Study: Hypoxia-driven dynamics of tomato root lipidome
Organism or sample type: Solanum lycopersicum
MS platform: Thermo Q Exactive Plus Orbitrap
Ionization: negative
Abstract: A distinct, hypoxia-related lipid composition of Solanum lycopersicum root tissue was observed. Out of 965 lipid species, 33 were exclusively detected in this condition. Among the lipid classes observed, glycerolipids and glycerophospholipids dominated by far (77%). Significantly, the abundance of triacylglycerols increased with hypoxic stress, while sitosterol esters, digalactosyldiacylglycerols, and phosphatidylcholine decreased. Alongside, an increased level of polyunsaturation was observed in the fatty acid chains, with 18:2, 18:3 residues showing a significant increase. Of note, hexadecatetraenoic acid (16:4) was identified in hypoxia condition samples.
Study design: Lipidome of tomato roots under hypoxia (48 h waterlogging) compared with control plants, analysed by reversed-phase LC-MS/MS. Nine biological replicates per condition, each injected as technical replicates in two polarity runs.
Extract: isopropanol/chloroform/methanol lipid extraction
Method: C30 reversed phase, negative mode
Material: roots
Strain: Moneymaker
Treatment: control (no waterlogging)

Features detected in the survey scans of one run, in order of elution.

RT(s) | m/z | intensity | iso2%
203 | 158.9677 | 1.6e5 | -
203 | 519.3115 | 1.6e5 | -
203 | 313.1117 | 1.4e5 | -
203 | 358.1091 | 1.0e5 | -
203 | 661.2420 | 8.6e4 | -
205 | 473.2828 | 1.5e5 | -
206 | 535.1732 | 1.6e5 | -
206 | 494.1864 | 1.2e5 | -
206 | 507.1212 | 8.4e4 | -
208 | 425.2582 | 4.1e5 | -
208 | 557.2847 | 1.8e5 | -
208 | 650.2188 | 7.4e4 | -
209 | 469.2531 | 7.0e5 | -
209 | 484.3316 | 2.7e5 | -
209 | 500.1511 | 1.3e5 | -
209 | 503.3381 | 1.1e5 | -
209 | 534.2145 | 9.1e4 | -
209 | 163.9209 | 8.2e4 | -
211 | 368.2807 | 4.6e5 | -
211 | 545.2844 | 4.4e5 | -
211 | 417.8758 | 3.2e5 | -
211 | 591.2903 | 2.3e5 | -
211 | 197.8559 | 1.3e5 | -
211 | 559.1668 | 1.0e5 | -
211 | 357.2009 | 1.0e5 | -
211 | 144.9798 | 9.9e4 | -
213 | 119.9230 | 2.0e5 | -
213 | 230.9865 | 1.9e5 | -
213 | 112.9802 | 1.1e5 | -
213 | 445.2533 | 1.1e5 | -
213 | 401.8807 | 1.0e5 | -
213 | 159.1016 | 8.1e4 | -
214 | 469.2837 | 3.1e5 | -
214 | 821.4184 | 3.0e5 | -
214 | 115.9603 | 2.1e5 | -
214 | 635.3888 | 1.3e5 | -
214 | 228.8535 | 8.9e4 | -
214 | 158.9671 | 8.4e4 | -
214 | 159.0411 | 8.2e4 | -
214 | 524.2996 | 7.6e4 | -
216 | 136.8904 | 5.6e5 | -
216 | 134.0055 | 3.4e5 | -
216 | 371.1721 | 3.3e5 | -
216 | 347.1967 | 1.8e5 | -
216 | 277.8748 | 1.5e5 | -
216 | 163.8964 | 1.5e5 | -
216 | 537.3281 | 1.1e5 | -
216 | 347.2071 | 1.0e5 | -
216 | 421.2323 | 9.8e4 | -
216 | 210.9159 | 9.6e4 | -
216 | 531.2328 | 7.8e4 | -
217 | 554.3465 | 8.0e5 | 7
217 | 279.0723 | 4.9e5 | -
217 | 187.0968 | 4.1e5 | -
217 | 219.0712 | 2.4e5 | -
217 | 168.8354 | 2.4e5 | -
217 | 172.8291 | 2.2e5 | -
217 | 135.8936 | 2.2e5 | -
217 | 570.2688 | 1.9e5 | -
217 | 435.2421 | 1.9e5 | -
217 | 197.8072 | 1.8e5 | -
217 | 201.1126 | 1.6e5 | -
217 | 195.8102 | 1.6e5 | -
217 | 257.9086 | 1.5e5 | -
217 | 179.8914 | 1.3e5 | -
217 | 301.9041 | 1.2e5 | -
217 | 455.9422 | 1.1e5 | -
217 | 219.0594 | 1.0e5 | -
217 | 112.9460 | 9.3e4 | -
217 | 557.3585 | 9.1e4 | -
217 | 132.8990 | 7.8e4 | -
219 | 233.0469 | 2.8e5 | -
219 | 219.1838 | 2.5e5 | -
219 | 219.0679 | 2.1e5 | -
219 | 293.8699 | 2.1e5 | -
219 | 341.8574 | 2.0e5 | -
219 | 194.0388 | 1.9e5 | -
219 | 513.3102 | 1.3e5 | -
219 | 221.0815 | 1.3e5 | -
219 | 588.2730 | 9.7e4 | -
219 | 137.8906 | 9.0e4 | -
219 | 213.9183 | 8.3e4 | -
219 | 661.2679 | 8.2e4 | -
221 | 504.1676 | 4.4e5 | -
221 | 219.2787 | 2.0e5 | -
221 | 755.4316 | 2.0e5 | -
221 | 488.1947 | 1.8e5 | -
221 | 520.1560 | 1.4e5 | -
221 | 234.0393 | 1.1e5 | -
221 | 418.8767 | 1.0e5 | -
222 | 170.8323 | 3.6e5 | -
222 | 119.9308 | 8.1e4 | -
224 | 439.2854 | 3.7e5 | -
224 | 101.9400 | 3.3e5 | -
224 | 144.9282 | 1.3e5 | -
224 | 251.0409 | 1.1e5 | -
224 | 244.8486 | 1.1e5 | -
224 | 469.0069 | 8.9e4 | -
224 | 453.9456 | 7.5e4 | -
227 | 115.9155 | 2.3e5 | -
227 | 144.9163 | 1.6e5 | -
227 | 234.1577 | 1.5e5 | -
227 | 129.9351 | 7.5e4 | -
228 | 116.9230 | 8.9e4 | -
232 | 346.2042 | 6.7e5 | -
232 | 100.9245 | 6.4e5 | -
232 | 618.3818 | 8.6e4 | -
232 | 201.8489 | 8.0e4 | -
232 | 305.8971 | 7.5e4 | -
232 | 459.2691 | 7.4e4 | -
233 | 466.2939 | 6.1e5 | -
233 | 459.1938 | 2.6e5 | -
233 | 391.2063 | 2.1e5 | -
233 | 446.1405 | 1.9e5 | -
233 | 505.1840 | 1.4e5 | -
235 | 301.2175 | 1.4e5 | -
235 | 602.2198 | 1.1e5 | -
236 | 116.9236 | 1.1e5 | -
236 | 577.3108 | 7.8e4 | -
236 | 112.9461 | 7.5e4 | -
238 | 531.3051 | 3.4e5 | -
238 | 116.8859 | 8.7e4 | -
241 | 113.0232 | 1.7e5 | -
243 | 491.2740 | 1.3e5 | -
245 | 570.2685 | 1.6e5 | -
245 | 115.9159 | 1.6e5 | -
245 | 144.9174 | 1.2e5 | -
246 | 473.2697 | 1.1e5 | -
248 | 115.9155 | 2.0e5 | -
248 | 151.9879 | 1.5e5 | -
249 | 112.9804 | 1.0e5 | -
249 | 401.1429 | 7.6e4 | -
249 | 457.2454 | 7.5e4 | -
251 | 100.9245 | 5.8e5 | -
251 | 144.9166 | 1.3e5 | -
251 | 591.3628 | 1.1e5 | -
251 | 158.9809 | 1.1e5 | -
253 | 617.3785 | 2.2e5 | -
253 | 384.1247 | 1.2e5 | -
253 | 176.9124 | 8.7e4 | -
254 | 835.4336 | 3.3e5 | 16
256 | 373.1051 | 1.4e5 | -
257 | 130.9277 | 4.8e5 | -
257 | 535.3155 | 9.9e4 | -
257 | 277.2174 | 7.6e4 | -
259 | 422.1406 | 4.5e5 | -
259 | 377.1427 | 3.1e5 | -
259 | 144.9788 | 1.1e5 | -
261 | 115.9150 | 2.3e5 | -
261 | 371.2161 | 1.3e5 | -
261 | 112.9806 | 1.1e5 | -
261 | 163.0283 | 1.1e5 | -
262 | 271.2281 | 5.6e5 | -
262 | 627.2533 | 1.1e5 | -
262 | 344.2807 | 1.0e5 | -
262 | 306.2076 | 9.1e4 | -
262 | 554.1546 | 8.3e4 | -
264 | 158.9675 | 1.5e5 | -
264 | 328.1282 | 1.3e5 | -
265 | 163.1116 | 2.0e5 | -
265 | 158.9815 | 1.4e5 | -
267 | 453.2261 | 3.3e5 | -
267 | 509.1572 | 1.6e5 | -
267 | 599.2951 | 1.0e5 | -
269 | 581.2637 | 2.1e5 | -
269 | 506.1990 | 1.1e5 | -
269 | 445.2086 | 7.3e4 | -
270 | 134.8938 | 6.5e5 | -
270 | 423.2908 | 1.3e5 | -
270 | 159.9817 | 8.8e4 | -
270 | 513.2758 | 8.7e4 | -
272 | 397.2749 | 7.5e5 | -
272 | 618.1972 | 1.4e5 | -
273 | 115.9153 | 2.3e5 | -
273 | 664.1866 | 1.5e5 | -
273 | 112.9801 | 1.2e5 | -
273 | 471.3803 | 1.1e5 | -
273 | 116.9230 | 1.1e5 | -
273 | 661.2286 | 8.2e4 | -
273 | 743.4313 | 8.0e4 | -
275 | 405.2218 | 1.7e5 | -
275 | 227.2012 | 1.1e5 | -
275 | 454.1454 | 9.2e4 | -
275 | 112.9462 | 7.9e4 | -
275 | 401.1427 | 7.7e4 | -
275 | 520.2008 | 7.4e4 | -
275 | 116.9690 | 7.4e4 | -
277 | 647.3139 | 8.3e5 | 9
277 | 659.2257 | 3.9e5 | -
277 | 737.3970 | 2.4e5 | -
277 | 328.1350 | 1.3e5 | -
277 | 356.1298 | 1.1e5 | -
277 | 633.2460 | 1.1e5 | -
277 | 482.9572 | 1.0e5 | -
277 | 307.1724 | 8.4e4 | -
277 | 679.2504 | 8.3e4 | -
278 | 370.1305 | 2.0e5 | -
278 | 115.9607 | 1.6e5 | -
278 | 337.2176 | 1.1e5 | -
278 | 536.3207 | 9.9e4 | -
278 | 484.9545 | 8.6e4 | -
278 | 577.3468 | 7.9e4 | -
280 | 421.2321 | 7.6e4 | -
286 | 440.0548 | 8.3e4 | -
288 | 473.2093 | 2.5e5 | -
288 | 446.1405 | 1.7e5 | -
288 | 112.9804 | 1.2e5 | -
289 | 473.2302 | 1.8e5 | -
289 | 519.1990 | 1.6e5 | -
291 | 370.2964 | 2.5e5 | -
291 | 849.4501 | 1.6e5 | -
291 | 113.0231 | 1.6e5 | -
291 | 159.0391 | 1.3e5 | -
291 | 144.9164 | 1.3e5 | -
293 | 130.9277 | 4.4e5 | -
293 | 116.9237 | 1.5e5 | -
293 | 518.2038 | 1.3e5 | -
293 | 911.5092 | 9.3e4 | -
294 | 472.1986 | 2.7e5 | -
294 | 437.2705 | 2.2e5 | -
294 | 115.9596 | 2.0e5 | -
294 | 660.2283 | 1.9e5 | -
294 | 568.3620 | 1.1e5 | -
294 | 116.9680 | 9.4e4 | -
294 | 598.9321 | 9.4e4 | -
294 | 373.1877 | 9.1e4 | -
294 | 423.2480 | 7.8e4 | -
296 | 481.2842 | 5.9e5 | -
296 | 562.9739 | 1.2e5 | 83
296 | 307.2281 | 9.1e4 | -
297 | 613.2358 | 1.3e5 | -
297 | 112.9882 | 1.3e5 | -
299 | 112.9803 | 1.1e5 | -
299 | 596.9349 | 8.8e4 | -
301 | 353.1428 | 6.9e5 | -
301 | 535.3001 | 4.2e5 | -
302 | 354.1447 | 1.2e5 | -
302 | 512.1179 | 8.3e4 | -
302 | 581.3056 | 7.9e4 | -
304 | 112.9448 | 1.2e5 | -
305 | 112.9461 | 9.8e4 | -
305 | 144.8668 | 9.7e4 | -
305 | 113.0239 | 7.5e4 | -
307 | 487.2890 | 4.7e5 | -
307 | 533.2788 | 1.2e5 | -
309 | 285.2437 | 1.8e5 | -
309 | 480.3097 | 1.3e5 | -
310 | 198.8638 | 2.2e5 | -
310 | 144.9282 | 1.4e5 | -
310 | 331.0042 | 7.7e4 | -
312 | 201.8584 | 4.5e5 | -
312 | 260.8991 | 2.2e5 | -
312 | 116.9315 | 1.2e5 | -
313 | 116.8860 | 1.0e5 | -
315 | 114.9327 | 8.2e5 | -
315 | 130.9277 | 5.3e5 | -
315 | 437.2580 | 3.0e5 | -
315 | 115.9151 | 2.4e5 | -
315 | 115.8794 | 2.1e5 | -
315 | 144.9163 | 1.4e5 | -
315 | 299.2230 | 9.7e4 | -
315 | 202.8568 | 9.4e4 | -
315 | 166.0495 | 8.0e4 | -
317 | 256.9064 | 4.0e5 | -
317 | 581.1406 | 2.5e5 | 31
317 | 253.2174 | 2.1e5 | -
317 | 158.9688 | 2.0e5 | -
317 | 134.0057 | 1.3e5 | -
317 | 165.9716 | 1.1e5 | -
317 | 639.1820 | 7.5e4 | -
317 | 313.0787 | 7.4e4 | -
318 | 239.0596 | 1.7e5 | -
318 | 144.9790 | 1.1e5 | -
318 | 166.0469 | 1.1e5 | -
318 | 339.0380 | 1.1e5 | -
320 | 893.3848 | 1.7e5 | -
320 | 144.9587 | 1.3e5 | -
321 | 166.9776 | 3.6e5 | -
321 | 117.9238 | 3.2e5 | -
321 | 779.4075 | 2.8e5 | -
321 | 539.1347 | 8.5e4 | -
321 | 426.1595 | 8.3e4 | -
321 | 157.9834 | 7.4e4 | -
321 | 334.8551 | 7.4e4 | -
323 | 115.8784 | 2.0e5 | -
323 | 112.9804 | 1.2e5 | -
323 | 165.9081 | 1.2e5 | -
325 | 100.9245 | 7.1e5 | -
325 | 158.9673 | 2.0e5 | -
325 | 507.3115 | 7.7e4 | -
326 | 475.2855 | 2.9e5 | -
328 | 115.8797 | 1.5e5 | -
329 | 130.9278 | 5.9e5 | -
329 | 341.1426 | 1.6e5 | -
329 | 521.2906 | 1.6e5 | -
329 | 340.2364 | 1.3e5 | -
329 | 865.5044 | 1.3e5 | 40
329 | 498.9701 | 1.0e5 | -
329 | 503.3171 | 8.6e4 | -
331 | 385.2322 | 5.8e5 | -
331 | 115.9608 | 1.7e5 | -
331 | 116.9238 | 1.5e5 | -
331 | 429.1947 | 1.4e5 | -
331 | 428.1872 | 1.4e5 | -
331 | 375.2754 | 1.4e5 | -
331 | 395.1531 | 1.1e5 | -
331 | 151.0042 | 9.6e4 | -
333 | 158.9675 | 2.3e5 | -
333 | 115.9152 | 2.3e5 | -
333 | 158.9690 | 2.1e5 | -
333 | 158.9085 | 1.9e5 | -
333 | 492.1827 | 1.8e5 | -
333 | 112.9803 | 1.3e5 | -
333 | 377.1638 | 1.2e5 | -
333 | 496.9732 | 9.5e4 | -
333 | 591.3331 | 9.5e4 | -
333 | 333.2802 | 9.5e4 | -
333 | 532.9309 | 8.9e4 | -
333 | 483.2655 | 8.6e4 | -
333 | 193.9310 | 7.9e4 | -
334 | 279.2331 | 8.2e5 | -
334 | 411.2478 | 3.6e5 | -
334 | 325.2386 | 3.1e5 | -
334 | 419.2378 | 3.0e5 | -
334 | 538.1333 | 2.2e5 | -
334 | 159.0404 | 1.8e5 | -
334 | 422.1616 | 1.1e5 | -
334 | 715.4364 | 9.7e4 | -
334 | 248.9603 | 8.9e4 | -
336 | 112.9809 | 1.1e5 | -
336 | 534.2173 | 8.0e4 | -
337 | 158.9816 | 1.6e5 | -
337 | 472.1986 | 1.5e5 | -
337 | 468.3055 | 1.3e5 | -
337 | 505.3329 | 8.5e4 | -
337 | 199.9464 | 7.4e4 | -
339 | 100.9245 | 5.8e5 | -
339 | 313.2388 | 1.0e5 | -
340 | 274.8959 | 7.6e4 | -
342 | 197.9505 | 3.9e5 | -
342 | 386.1404 | 2.3e5 | -
342 | 537.3166 | 7.4e4 | -
344 | 459.2689 | 1.0e5 | -
345 | 116.9690 | 7.4e4 | -
347 | 265.1446 | 1.8e5 | -
347 | 408.3348 | 9.0e4 | -
348 | 487.2252 | 2.5e5 | -
348 | 412.2511 | 1.2e5 | -
348 | 144.9166 | 1.1e5 | -
348 | 375.2385 | 8.2e4 | -
350 | 533.2149 | 2.0e5 | -
350 | 115.8792 | 1.7e5 | -
352 | 519.2899 | 1.1e5 | -
353 | 473.2844 | 5.4e5 | -
355 | 575.3676 | 9.7e4 | -
356 | 249.9781 | 1.4e5 | -
358 | 457.3174 | 9.4e4 | -
360 | 561.3522 | 7.0e5 | 6
360 | 100.9245 | 6.8e5 | -
360 | 101.9400 | 2.7e5 | -
360 | 607.3579 | 1.9e5 | -
360 | 115.9595 | 1.8e5 | -
360 | 403.1584 | 1.1e5 | -
360 | 675.3452 | 1.0e5 | -
361 | 114.9328 | 8.0e5 | -
361 | 134.8935 | 7.5e5 | -
361 | 448.1561 | 2.6e5 | -
361 | 475.2458 | 1.7e5 | -
361 | 571.4005 | 1.5e5 | -
361 | 144.9797 | 1.0e5 | -
361 | 721.3354 | 8.3e4 | -
361 | 722.3375 | 7.6e4 | -
363 | 130.9278 | 4.8e5 | -
363 | 115.9155 | 2.3e5 | -
363 | 144.9163 | 1.4e5 | -
363 | 497.2849 | 7.9e4 | -
366 | 115.8784 | 1.7e5 | -
366 | 412.1561 | 1.4e5 | -
366 | 665.3583 | 1.2e5 | -
366 | 144.8659 | 1.0e5 | -
366 | 367.1582 | 7.7e4 | -
368 | 100.9246 | 5.7e5 | -
368 | 144.9282 | 1.3e5 | -
368 | 461.2972 | 1.0e5 | -
369 | 130.9277 | 4.5e5 | -
369 | 433.3173 | 1.4e5 | -
371 | 703.4516 | 8.3e4 | -
371 | 116.9684 | 8.3e4 | -
371 | 116.8869 | 7.9e4 | -
372 | 517.3325 | 2.1e5 | -
374 | 685.4413 | 1.8e5 | 14
376 | 144.8668 | 8.8e4 | -
377 | 130.9277 | 4.2e5 | -
379 | 100.9245 | 5.6e5 | -
379 | 377.2733 | 1.4e5 | -
379 | 287.9038 | 9.1e4 | -
380 | 115.9154 | 1.8e5 | -
380 | 116.9234 | 1.2e5 | -
380 | 115.8799 | 1.2e5 | -
380 | 471.3327 | 7.6e4 | -
